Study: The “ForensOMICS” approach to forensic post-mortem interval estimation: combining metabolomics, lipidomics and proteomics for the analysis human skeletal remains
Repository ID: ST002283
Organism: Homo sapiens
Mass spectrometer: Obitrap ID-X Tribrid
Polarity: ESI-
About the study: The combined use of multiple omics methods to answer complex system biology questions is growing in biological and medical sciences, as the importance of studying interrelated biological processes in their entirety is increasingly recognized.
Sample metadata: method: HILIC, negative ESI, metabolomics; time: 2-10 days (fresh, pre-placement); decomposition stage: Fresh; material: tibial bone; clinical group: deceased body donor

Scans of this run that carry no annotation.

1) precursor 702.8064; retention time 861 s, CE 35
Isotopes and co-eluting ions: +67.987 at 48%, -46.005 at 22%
m/z	int
694.3177	331
599.2570	309
598.7070	342
565.1174	280
410.1552	353
304.9144	999
294.8850	602
288.8158	291
249.2818	369
174.9560	771
160.0223	373
140.0639	400
82.0457	281

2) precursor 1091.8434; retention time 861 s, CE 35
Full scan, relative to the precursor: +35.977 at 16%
m/z	int
962.1249	999
678.2356	953
395.8029	964
348.3111	961
172.1996	799
156.9318	802
106.9004	658

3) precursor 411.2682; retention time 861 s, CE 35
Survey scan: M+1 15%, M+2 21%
m/z	int
272.3697	116
243.8638	109
173.4043	999
156.2380	120
127.6795	107
86.7223	118
78.9182	217
74.1530	100

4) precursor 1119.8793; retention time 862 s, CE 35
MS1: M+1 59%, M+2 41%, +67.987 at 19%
m/z	int
1055.8693	77
972.8854	49
941.7804	999
899.3294	49
683.0559	59
669.2971	49
475.0771	46
245.2235	44
171.1020	36

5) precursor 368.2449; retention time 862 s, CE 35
m/z	int
335.9765	252
324.0917	999
296.0959	773
289.7432	286
275.8949	256
199.0448	401
131.1051	240

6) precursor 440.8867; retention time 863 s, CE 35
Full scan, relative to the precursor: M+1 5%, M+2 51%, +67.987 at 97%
m/z	int
356.7075	36
333.0756	38
304.9124	731
195.1594	44
174.9551	999
146.9603	351
87.9834	43
77.0751	36

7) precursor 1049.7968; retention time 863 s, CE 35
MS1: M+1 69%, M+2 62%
m/z	int
967.1614	999
455.1264	863
437.9430	784
412.0236	809
356.1984	770
187.8061	770
176.8159	626
153.8393	619
141.9002	721
127.9941	576
126.9840	620
107.0829	517
106.8753	484
101.9772	467

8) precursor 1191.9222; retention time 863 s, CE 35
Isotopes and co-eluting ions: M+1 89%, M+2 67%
m/z	int
1056.8698	605
1014.8221	999
839.7332	109
760.5273	124
701.4081	128
665.0184	124
589.6837	106
550.1298	114
470.7537	117
319.6721	102
298.0564	116
233.2266	118
222.9564	99

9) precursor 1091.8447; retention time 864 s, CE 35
m/z	int
962.0897	906
897.6385	999
568.0692	842
386.2108	808
382.6910	816
349.1782	800
265.9302	749
246.9474	825
221.8497	783
218.0379	772
215.8468	690
180.1756	710
151.9784	720
137.8556	757

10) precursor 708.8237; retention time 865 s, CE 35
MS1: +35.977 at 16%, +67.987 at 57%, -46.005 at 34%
m/z	int
648.5815	553
645.3760	410
591.6033	391
560.5208	433
368.8904	671
305.3818	412
232.9140	536
174.9557	999
164.9272	946
106.8480	583
106.8439	528

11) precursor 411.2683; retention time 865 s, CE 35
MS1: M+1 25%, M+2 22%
m/z	int
295.0229	308
273.0619	365
106.9261	291
106.9214	232
78.9183	999

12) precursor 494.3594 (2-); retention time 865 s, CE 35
m/z	int
775.2319	108
486.4930	107
478.7982	130
388.8167	114
353.0623	130
290.8719	216
275.5797	106
239.6673	116
232.9128	120
229.4563	97
222.8840	121
199.3894	106
173.4051	999
164.9263	237

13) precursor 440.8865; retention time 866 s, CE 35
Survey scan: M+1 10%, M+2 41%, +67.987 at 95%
m/z	int
409.2358	39
403.0769	43
304.9124	715
276.9157	43
237.8542	43
174.9551	999
146.9603	345

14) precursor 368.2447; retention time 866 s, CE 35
m/z	int
324.0926	952
296.0974	788
285.2683	320
246.7795	345
224.0760	999
150.9191	359
106.9282	337
92.0914	349
70.9618	336

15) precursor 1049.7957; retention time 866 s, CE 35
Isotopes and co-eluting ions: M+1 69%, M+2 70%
m/z	int
592.5297	95
404.3137	88
268.0758	80
256.3838	76
255.3350	81
213.6200	79
197.5708	79
173.4099	999
173.4002	537
148.5162	65
135.5335	63
134.7433	68
119.5863	60
107.2109	62

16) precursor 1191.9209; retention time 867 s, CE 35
m/z	int
1074.3459	125
1055.8661	948
1013.8192	999
997.7870	153
940.2615	121
358.0686	125
341.2345	107
329.3280	99
317.1218	111
197.1739	99

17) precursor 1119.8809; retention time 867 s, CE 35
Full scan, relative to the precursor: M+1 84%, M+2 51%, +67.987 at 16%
m/z	int
1055.8701	85
941.7804	999
923.7752	69
413.2405	52
122.0371	37
110.0071	31

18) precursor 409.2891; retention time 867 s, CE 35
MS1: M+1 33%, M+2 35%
m/z	int
384.4373	839
334.1169	886
247.0419	999
240.1826	879
208.0616	754
87.8863	869

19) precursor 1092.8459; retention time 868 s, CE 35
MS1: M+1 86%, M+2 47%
m/z	int
903.4641	966
744.3711	898
537.3417	908
401.8249	999
301.2879	800
256.1213	723
215.8154	774
172.9986	666
169.0210	669
166.0807	625
121.1038	582
115.0241	596

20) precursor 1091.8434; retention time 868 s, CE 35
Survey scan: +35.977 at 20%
m/z	int
985.7149	967
762.3969	999
746.6034	940
693.8311	990
360.9228	953
250.9739	900
241.0785	880
207.1190	838
194.9393	692
181.9844	821
150.9696	694
127.9503	575

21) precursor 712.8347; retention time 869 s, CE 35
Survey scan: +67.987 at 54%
m/z	int
613.0417	203
600.9034	210
440.8884	211
372.9006	436
304.9146	999
174.9563	708
146.9611	206
123.1329	170

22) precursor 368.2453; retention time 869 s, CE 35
m/z	int
363.0531	394
324.0919	999
296.0963	596
224.0759	429
99.9776	322
61.9231	346

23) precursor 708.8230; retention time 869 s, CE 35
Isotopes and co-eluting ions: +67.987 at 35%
m/z	int
678.7519	372
657.0027	362
472.1763	369
368.8897	494
300.9016	590
174.9564	999
164.9271	857
89.9567	316
89.0480	283

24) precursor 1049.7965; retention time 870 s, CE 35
m/z	int
933.1036	933
637.4325	904
618.7660	968
544.8538	938
509.1946	999
450.3660	907
267.2467	901
250.2322	814
233.1620	915
200.9958	726
191.1882	799
113.8799	528
104.9244	507
103.0192	469

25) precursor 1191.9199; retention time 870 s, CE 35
m/z	int
1137.0054	146
1055.8674	941
1013.8193	999
997.7896	210
863.3013	152
856.2650	141
402.1018	124
253.1525	114
194.2186	135
178.2124	120
136.0739	89
118.1563	89
111.1149	94
109.8499	83

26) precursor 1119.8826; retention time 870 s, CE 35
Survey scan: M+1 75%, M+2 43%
m/z	int
1055.8705	78
942.6505	43
941.7802	999
723.7863	46
501.7519	45
379.9476	40
328.8085	44
288.1896	39
252.7544	41
214.9438	45
211.7669	41
147.1057	32
144.8352	33
106.9055	40

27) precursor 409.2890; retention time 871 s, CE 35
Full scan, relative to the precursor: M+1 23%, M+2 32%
m/z	int
320.0901	847
261.9974	999
206.1549	849
182.9394	906

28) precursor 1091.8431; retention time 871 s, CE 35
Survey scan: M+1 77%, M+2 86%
m/z	int
1031.8582	999
182.1498	915
172.0861	829
140.0433	725
136.9826	692
133.1665	746
128.8455	628

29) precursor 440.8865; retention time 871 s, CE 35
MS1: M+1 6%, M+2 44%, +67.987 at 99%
m/z	int
304.9126	817
187.8646	40
183.8647	39
174.9551	999
146.9604	274

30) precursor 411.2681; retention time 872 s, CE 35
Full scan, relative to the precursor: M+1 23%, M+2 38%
m/z	int
381.3943	518
338.1061	444
285.7794	430
264.8861	470
261.1960	430
111.1418	465
85.0571	475
78.9185	999
